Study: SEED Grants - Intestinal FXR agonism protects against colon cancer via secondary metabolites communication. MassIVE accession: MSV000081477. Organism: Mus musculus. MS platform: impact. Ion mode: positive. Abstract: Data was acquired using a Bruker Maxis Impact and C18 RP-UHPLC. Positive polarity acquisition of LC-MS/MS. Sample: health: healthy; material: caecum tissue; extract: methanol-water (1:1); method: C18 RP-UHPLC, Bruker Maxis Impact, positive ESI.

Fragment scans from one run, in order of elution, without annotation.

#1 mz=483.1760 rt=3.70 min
strong (>30%): 110.0689 156.0774 227.1381 243.1099 244.1203 257.1269 285.1168 286.1292 287.1361 288.1400 303.1368 304.1408 309.1200 361.1528 362.1620 384.2111 393.1841 403.1622
medium (5-30%): 145.1027 258.1312 269.0842 438.2959

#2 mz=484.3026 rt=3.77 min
strong (>30%): 438.2916 484.3004
medium (5-30%): 110.0741 156.0775 244.1131 255.1101 304.1504 361.1539 393.1824 394.1787 439.2979 440.3022 441.3094 466.2854 482.2804
weak (<5%): 211.1440 228.1708 285.1269 328.1635 439.2640 464.3235 467.3028

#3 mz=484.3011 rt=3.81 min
strong (>30%): 438.2985 484.3017
medium (5-30%): 107.0479 109.0641 110.0719 155.0839 156.0758 159.0931 175.1171 193.1237 245.1273 263.1073 322.1248 325.1075 333.0618 393.1839 420.2827 439.3013 440.3126 466.2963 471.2374 482.2859

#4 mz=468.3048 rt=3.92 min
strong (>30%): 110.0718 156.0775 345.1805 468.3041
medium (5-30%): 111.0772 139.0496 145.1005 147.1176 166.0892 193.0908 209.1033 217.1561 285.1634 306.0553 306.1604 343.1705 344.1709 422.3029 450.2095 465.1913 466.2040 466.2899

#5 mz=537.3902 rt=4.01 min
strong (>30%): 501.3671 537.3855
medium (5-30%): 84.0822 110.0625 129.1019 130.0851 147.1111 186.0951 189.1235 213.1233 229.1571 309.2563 335.2372 337.2511 338.2521 483.3555 484.3590 502.3094 502.3698 503.3816 519.3779 520.3851

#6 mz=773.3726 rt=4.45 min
strong (>30%): 284.1276 296.1297 343.1642
medium (5-30%): 182.1128 285.1310 295.1269 301.1528 302.1568 344.1737 411.2292 419.1942 461.2044 462.2112 466.2409 468.2484 469.2573 584.2842 587.2938 591.3171 593.3425 646.2739 648.2921

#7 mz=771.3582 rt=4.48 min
strong (>30%): 284.1278 301.1555 343.1642
medium (5-30%): 180.1015 268.1357 269.1357 285.1300 295.1193 296.1279 302.1556 303.1676 344.1721 411.2325 419.1934 459.1916 465.2065 466.2346 468.2423 469.2557 584.2771 593.3287 648.2839

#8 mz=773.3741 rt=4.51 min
strong (>30%): 284.1284 286.1416 296.1284 301.1529 303.1640 344.1732 411.2229
medium (5-30%): 226.1204 268.1381 273.1603 285.1328 343.1654 345.1762 419.2006 421.2144 462.2159 468.2499 469.2599 470.2680 586.2883 593.3357 594.3320

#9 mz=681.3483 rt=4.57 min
strong (>30%): 192.1022 266.1002 622.0289
medium (5-30%): 193.1047 202.0852 204.0992 220.0990 227.1217 227.1423 264.0910 301.1561 303.1749 317.1853 329.1815 343.1681 369.2263 387.1837 389.1705 494.2784 535.2974 540.0089 623.0250

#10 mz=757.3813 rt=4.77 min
strong (>30%): 268.1341 280.1324 301.1541 343.1651 344.1724
medium (5-30%): 269.1375 270.1483 281.1405 302.1603 303.1720 342.1324 395.2371 403.2020 404.2050 445.2103 468.2433 469.2604 570.2960 591.3161 593.3292 594.3403 632.2979

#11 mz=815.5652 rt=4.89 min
strong (>30%): 335.2379 353.2464 355.2633 371.2583 373.2735 389.2675
medium (5-30%): 159.1170 245.1520 271.1693 272.1700 307.2450 317.2264 336.2387 337.2492 354.2506 356.2645 372.2586 374.2748 390.2681 391.2817 407.2793 409.1609

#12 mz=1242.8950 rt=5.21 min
strong (>30%): 355.2625 373.2730 426.3209 817.5809
medium (5-30%): 356.2663 374.2768 391.2836 427.3240 431.2780 799.5706 800.5736 818.5847 819.5883 834.6072
weak (<5%): 375.2772 392.2882 409.2949 428.3254 449.2853 781.5588 835.6132 839.5640

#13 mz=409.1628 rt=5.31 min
strong (>30%): 409.1599
medium (5-30%): 149.1368 157.1003 183.1205 185.1274 199.1479 200.1539 207.1403 214.1653 215.1794 225.1657 245.1496 279.0407 353.2421 355.2595 371.2560
weak (<5%): 147.1150 160.1211 212.1509 257.1988 325.2551 335.1629

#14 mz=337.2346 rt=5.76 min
strong (>30%): 337.2325
medium (5-30%): 91.0558 105.0666 124.0760 133.0996 135.0825 181.1027 193.0018 205.1613 240.1358 256.8333 295.0111 329.0372
weak (<5%): 140.0707 153.0839 181.9719 185.1283 223.1111 250.1141 277.2657 301.0816 329.1421

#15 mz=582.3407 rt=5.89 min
strong (>30%): 146.0607 174.0548 192.0642
medium (5-30%): 95.0892 132.1208 135.1204 145.1063 147.0588 175.0594 208.0638 231.0517 255.2130 352.0645 353.2148 374.1680 379.1607 434.6560 478.8120 564.2960 579.3436 580.2794 580.4039

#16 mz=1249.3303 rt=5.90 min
strong (>30%): 187.1060
medium (5-30%): 87.0593 110.0711 119.0913 187.0702 188.1096 252.1372 298.1397 313.1179 316.1530 415.1942 632.3042 641.2883 682.3368 686.2730 773.9267 1154.6300 1182.0769 1186.6431 1186.9600 1213.8058 1223.8580

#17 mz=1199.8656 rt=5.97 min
strong (>30%): 415.2814
medium (5-30%): 413.2666 414.2697 416.2853 433.2919 434.2943 807.5734 808.5779
weak (<5%): 417.2876 809.5826

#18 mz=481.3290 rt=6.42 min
strong (>30%): 479.3154 481.3249
medium (5-30%): 478.3298
weak (<5%): 85.0649 121.1077 123.1150 165.1317 174.0719 176.0269 184.0288 189.1376 213.1661 238.2424 239.1734 279.3477 332.1734 341.2107 343.7183 345.9691 393.9731 462.2877 464.3131

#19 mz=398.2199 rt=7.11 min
strong (>30%): 130.9990 170.9958 174.9900 185.0080 189.0059 199.0289 203.0209 215.0567 337.1861 355.1916 356.1951
medium (5-30%): 140.9892 149.0092 156.9792 167.0332 172.9925 181.0529 191.0029 195.0667 335.1626 339.2214 353.1868

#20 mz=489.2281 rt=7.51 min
strong (>30%): 105.0702
medium (5-30%): 106.0737 119.0512 200.9563 249.1138 341.1789 487.2890 487.3185 487.3656
weak (<5%): 83.0588 93.0678 94.0675 121.0639 140.0719 177.0002 193.0015 197.1193 213.0457 252.0577 279.2365 299.9604 451.3249

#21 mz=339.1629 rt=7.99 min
strong (>30%): 131.0010 140.9846 157.0170 167.0021 170.9954 174.9897 189.0054 319.1940 337.2032
medium (5-30%): 142.9785 143.0008 155.0094 161.0112 168.9985 173.0125 176.9847 182.9942 185.0086 186.9881 213.0209 225.0397 229.0340

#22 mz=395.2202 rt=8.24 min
strong (>30%): 173.0121 174.9907 189.0050 191.0008
medium (5-30%): 116.9829 118.9664 134.9967 145.0165 148.9631 157.0159 161.0092 170.9972 172.9895 177.0029 185.0125 191.0193 199.0275 203.0217 217.0386 227.0627 349.1872 367.1960

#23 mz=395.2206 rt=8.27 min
strong (>30%): 173.0074 174.9904 189.0053
medium (5-30%): 116.9841 130.9996 145.0150 148.9606 150.9564 157.0155 170.9955 176.9841 179.0055 181.0523 185.0093 187.0254 191.0176 201.0216 203.0219 205.0182 209.0820 311.1513 367.1968

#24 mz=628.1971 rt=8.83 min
strong (>30%): 223.0642 225.0425 285.0086 299.0621 303.0181 355.0708 356.0726
medium (5-30%): 150.1494 167.0608 175.1594 223.1230 227.0195 281.0511 286.0062 297.0774 300.0697 301.0577 357.0751 359.0261 371.1004 373.0745 566.5850

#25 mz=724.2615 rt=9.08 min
strong (>30%): 683.2314 684.2350 685.2327
medium (5-30%): 101.0739 667.1974 669.1993 686.2368
weak (<5%): 133.0715 185.1359 241.1934 246.8426 371.8515 415.1122 433.1204 627.1736 628.1810 629.1975 683.1409 686.1603 687.2714 701.2370 704.7339

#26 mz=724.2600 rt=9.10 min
strong (>30%): 683.2334 684.2299 685.2341
medium (5-30%): 101.0792 178.1147 186.0703 190.9016 199.9458 219.1643 312.9001 331.8206 421.9354 504.8144 562.6414 605.8947 636.7655 667.1920 686.2455 703.1232

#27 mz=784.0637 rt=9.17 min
strong (>30%): 99.0835 117.0919 233.1756 331.2086 389.2531 447.2943 505.3333 524.5014 525.5042 621.4149 679.4619 737.5029
medium (5-30%): 87.0616 175.1322 284.0350 292.2269 411.2999 415.2870 506.3372 563.3807 564.3819 738.5101

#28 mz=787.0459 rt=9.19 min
strong (>30%): 787.0457
medium (5-30%): 117.0931 140.0645 159.1386 184.0718 190.9079 206.9606 284.8185 331.2055 389.2512 447.2919 448.2949 505.3369 524.5063 525.5068 545.3699 563.3783 564.3720 621.4274 621.4741 679.4524 785.5322

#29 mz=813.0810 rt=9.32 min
strong (>30%): 157.1220 233.1754 313.1948 331.2127 389.2455 447.2871 448.3087 449.3152 505.3301 563.3757 564.3763 621.4212 679.4637 680.4763 737.4979 738.4896 795.5309 796.5471
medium (5-30%): 117.0883 291.2141 561.3543 735.5053

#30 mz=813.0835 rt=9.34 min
strong (>30%): 117.0901 175.1313 233.1756 389.2513 447.2899 505.3373 563.3781 621.4257 679.4593 737.5081 795.5507
medium (5-30%): 159.1380 273.1633 313.1927 390.2717 429.2922 561.3620 564.3810 679.4078 680.4586 793.5069 796.5606

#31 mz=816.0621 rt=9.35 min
strong (>30%): 816.0662
medium (5-30%): 117.0926 175.1309 389.2509 447.2876 505.3368 563.3788 621.4191 622.4202 737.5064 738.4929 795.5464 796.5600
weak (<5%): 215.1613 242.8516 291.2155 331.2129 448.2951 476.3299 679.4661 680.4597 719.4874

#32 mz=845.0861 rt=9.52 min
strong (>30%): 845.0839
medium (5-30%): 117.0899 233.1711 313.2016 371.2384 389.2526 447.2982 505.3300 563.3774 621.4149 679.4598 737.4988 738.5033 795.5405
weak (<5%): 234.1791 273.1933 284.8171 331.2110 424.0766 564.3793 622.4268 680.4583

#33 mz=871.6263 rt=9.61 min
strong (>30%): 117.0895 157.1233 186.1249 233.1765 389.2457 447.2974 505.3290 563.3763 621.4152 679.4577 737.4990 738.5154 795.5724 796.5431 853.5969
medium (5-30%): 162.9047 175.1346 262.2025 387.2276 390.2480 795.5360 854.5798

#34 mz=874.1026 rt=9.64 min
strong (>30%): 874.1046
medium (5-30%): 117.0926 233.1758 284.8132 331.2099 389.2509 445.2902 447.2945 448.2982 505.3314 563.3716 621.4259 622.4302 679.4604 680.4666 737.4930 738.5060 795.5515 853.5732 854.5912
weak (<5%): 390.2515 506.3574

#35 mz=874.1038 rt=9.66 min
strong (>30%): 874.1060
medium (5-30%): 117.0905 175.1327 186.1246 331.2094 389.2487 447.2886 505.3358 563.3763 564.3785 621.4252 622.4290 679.4603 737.5095 738.5078 795.5401 853.5775
weak (<5%): 233.1745 371.2396 545.3670 796.5596 854.5906

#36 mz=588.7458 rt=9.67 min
strong (>30%): 184.8869 233.1796 331.2067 389.2548 447.2963 558.0219
medium (5-30%): 187.1255 224.9883 247.2147 248.0115 313.1972 327.1897 344.7640 371.1523 371.7405 438.8004 445.2737 505.3334 506.3387 525.8512 555.3929 563.3758

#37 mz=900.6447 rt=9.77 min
strong (>30%): 117.0921 175.1332 233.1782 291.2148 389.2534 447.2923 505.3362 563.3759 621.4218 737.5022 795.5626 853.5842
medium (5-30%): 115.0780 157.1312 333.2158 449.2964 545.3646 622.4138 677.4318 679.4612 738.5043 854.5834

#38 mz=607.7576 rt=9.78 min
strong (>30%): 117.0957 160.1009 185.1173 255.1562 380.7440 389.1943 389.2482 390.2465 408.7588 429.2833 438.2820 447.2983 467.8125 487.3260 496.8316 503.3109 505.3387 506.3413 563.3669 564.3748 583.4229 605.3374

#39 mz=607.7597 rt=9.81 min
strong (>30%): 117.0968 389.2587 447.2947 505.3359 563.3755
medium (5-30%): 197.1113 215.1231 291.2121 313.1984 313.6984 351.2268 380.7498 400.7648 438.2860 448.2949 467.3000 487.3107 496.8301 525.3387 564.3745 574.8849 583.8995

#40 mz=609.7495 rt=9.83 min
strong (>30%): 609.7465
medium (5-30%): 115.0748 117.0936 175.1313 255.1565 331.2073 380.2422 389.2532 447.2913 448.2902 449.2909 495.8095 496.3376 505.3343 525.3401 563.3761 564.3921
weak (<5%): 300.8085 351.2233 371.1676 506.3579 603.9059

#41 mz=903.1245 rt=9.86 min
strong (>30%): 903.1237
medium (5-30%): 157.1017 175.1264 234.1737 284.8188 313.1964 331.2121 389.2487 390.2592 447.2894 505.3334 513.9557 563.3785 621.4151 679.4674 680.4630 737.4959 738.5146 795.5426 853.5821 854.5759
weak (<5%): 564.3755

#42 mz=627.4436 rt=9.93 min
strong (>30%): 115.0753 175.1335 331.2114 380.2463 389.2514 438.2812 447.2918 467.3102 467.8080 505.3301 563.3755 564.3854 621.4219 624.0396
medium (5-30%): 117.0889 223.0634 269.8179 313.1981 525.3605 542.0168 619.3922 622.4604

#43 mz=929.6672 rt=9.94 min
strong (>30%): 175.1334 186.1246 233.1695 291.2201 389.2461 447.2953 505.3329 563.3870 621.4240 737.5016 738.5068 795.5394
medium (5-30%): 115.0983 117.0955 157.1251 236.0912 284.8123 331.2061 622.4243 679.4747 796.5405 853.5907

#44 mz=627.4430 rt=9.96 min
strong (>30%): 184.8893 233.1769 313.1970 331.2070 389.2499 410.2697 429.2891 447.2924 467.3065 496.3305 505.3341 506.3397 563.3774 621.4185
medium (5-30%): 175.1295 190.9034 371.2398 380.7416 409.2640 409.7642 466.8055 624.0263

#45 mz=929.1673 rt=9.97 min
strong (>30%): 115.0771 117.0946 175.1358 206.1480 233.1780 291.2188 331.2083 371.2348 389.2553 447.2917 448.2911 563.3765 621.4235 622.4177 679.4595 680.4573 737.4935 795.5490 853.5913
medium (5-30%): 157.1219 737.5507 854.5903

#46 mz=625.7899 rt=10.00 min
strong (>30%): 622.0284 623.0326
medium (5-30%): 380.2452 389.2464 414.9823 447.2939 467.3084 476.9988 478.9921 505.3308 506.3362 540.0097 541.0099 563.3820 621.4136 624.0410
weak (<5%): 331.2080 429.2830 439.2867 496.3398 559.0219 564.3724

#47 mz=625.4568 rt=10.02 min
strong (>30%): 622.0309 623.0321
medium (5-30%): 475.9922 540.0065 541.0104 558.0186
weak (<5%): 175.0336 284.8105 331.9600 389.2543 393.9751 394.9706 413.9731 415.9755 438.2853 447.2858 477.9834 478.9885 479.9980 505.3359 559.0237 621.4188

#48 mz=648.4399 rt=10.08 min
strong (>30%): 648.4400
medium (5-30%): 99.0834 117.0928 118.0947 175.1311 190.9059 380.2395 389.2545 409.2647 438.2864 438.8040 447.2964 496.8312 503.3241 505.3386 506.3317 545.3673 554.8749 583.4135 612.4149 619.4031 621.4248

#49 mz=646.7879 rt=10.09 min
strong (>30%): 233.1732 389.2522 447.2927 505.3349 525.3499 563.3789 621.4257
medium (5-30%): 175.1389 184.8893 291.2126 313.2089 331.2131 380.2506 380.7434 390.2532 409.2654 409.7658 438.2906 467.3070 496.8384 497.3356 506.3321

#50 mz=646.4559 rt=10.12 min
strong (>30%): 117.0928 175.1331 371.2369 389.2485 409.2702 438.2918 447.2931 467.3051 505.3365 506.3342 563.3691 564.3765 621.4191
medium (5-30%): 186.1240 313.2034 331.2078 380.2461 381.2536 390.2578 496.3302 525.3599 622.4206

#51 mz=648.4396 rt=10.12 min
strong (>30%): 447.2903 648.4429
medium (5-30%): 117.0933 234.1801 331.2105 351.2286 351.7263 389.2518 409.2664 438.2842 438.7950 467.3028 467.8088 496.3260 496.8353 503.3297 505.3289 563.3795 564.3809 612.4070 621.4235 622.4230

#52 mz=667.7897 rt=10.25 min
strong (>30%): 667.7904
medium (5-30%): 101.0961 157.1232 175.1343 233.1756 331.2070 332.2141 389.2563 409.2642 409.7706 438.2863 447.2924 448.2986 467.3105 496.3295 505.3349 506.3405 525.3514 554.3763 563.3741 603.3931 621.4108

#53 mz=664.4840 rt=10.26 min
strong (>30%): 136.0621 233.1744 313.2002 389.2495 409.2627 447.2953 467.3042 505.3332 506.3356 563.3787 621.4224
medium (5-30%): 137.0651 214.1361 331.2135 371.2368 380.2449 439.2908 448.2903 496.3239 554.3688 561.3643 622.4338

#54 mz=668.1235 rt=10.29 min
strong (>30%): 668.1265
medium (5-30%): 175.1334 284.8139 351.2208 380.2433 389.2514 409.2695 438.2913 438.7881 447.2931 448.2971 467.3094 467.8098 496.3230 505.3331 554.8760 563.3778 564.3832 565.3956 612.4215 621.4208 661.4509

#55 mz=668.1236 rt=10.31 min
strong (>30%): 563.3788 621.4106 668.1247
medium (5-30%): 117.0935 233.1711 313.2005 351.2114 380.7419 408.2654 409.2667 438.2847 447.2956 467.3142 467.8078 487.3233 496.8325 505.3380 506.3458 525.8497 554.8772 583.3972 622.4271

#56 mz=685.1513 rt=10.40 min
strong (>30%): 115.0770 175.1302 380.7515 389.2485 447.2921 467.3084 467.8130 496.8306 505.3382 506.3350 525.3428 554.3879 563.3782 621.4158 679.4589 680.4822
medium (5-30%): 157.1213 380.2517 448.3135 583.4034 661.4491 677.4564

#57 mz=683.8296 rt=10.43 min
strong (>30%): 175.1320 190.9034 273.1644 313.1987 380.2449 389.2487 409.2666 438.2924 447.2965 448.2950 496.3372 496.8339 505.3371 506.3360 525.3530 525.8489 563.3791 564.3830 621.4173 679.4625
medium (5-30%): 117.0931 255.1567

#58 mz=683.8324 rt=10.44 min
strong (>30%): 117.0903 175.1324 233.1752 389.2531 409.2692 447.2939 496.3268 505.3361 563.3829 621.4218 679.4594
medium (5-30%): 175.0330 313.1968 429.2829 438.2903 448.2910 467.3103 506.3323 525.8498 564.3917 622.4204 680.4565

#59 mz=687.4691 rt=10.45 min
strong (>30%): 447.2924 505.3319 687.4714
medium (5-30%): 175.1363 233.1773 380.2496 389.2560 409.2713 438.2868 438.7891 466.3037 467.3042 496.3346 525.3502 526.3520 554.8698 563.3736 564.3927 621.4130 622.4279 679.4626 680.4669

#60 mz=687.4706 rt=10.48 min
strong (>30%): 687.4725
medium (5-30%): 117.0911 233.1721 313.1970 331.2113 350.7158 380.2426 389.2592 409.2652 438.2819 447.2899 467.3099 496.3357 505.3338 554.8678 563.3802 564.3809 583.4003 612.4103 621.4272 679.4632 680.4492

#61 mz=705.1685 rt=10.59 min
strong (>30%): 117.0922 389.2584 409.7690 438.2851 447.2933 496.3278 496.8351 505.3340 506.3394 525.3488 525.8571 563.3846 621.4155 679.4520 680.4730
medium (5-30%): 162.0492 409.2618 438.7964 448.2972 459.3067 554.3727 641.4341

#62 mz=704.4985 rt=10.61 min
strong (>30%): 175.1336 233.1759 389.2560 409.2665 438.2934 447.2946 505.3393 506.3437 563.3867 621.4233 679.4668 680.4679
medium (5-30%): 166.1316 273.1976 371.2410 380.2457 448.3011 467.3151 496.3140 545.3671 582.3896 641.4263

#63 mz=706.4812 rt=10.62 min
strong (>30%): 706.4862
medium (5-30%): 117.0910 351.2309 371.2364 380.2495 389.2518 409.2668 409.7626 438.2852 438.7900 447.2939 448.3058 467.3148 496.3285 505.3374 526.3495 545.3689 563.3812 583.4181 621.4243 679.4626 680.4829
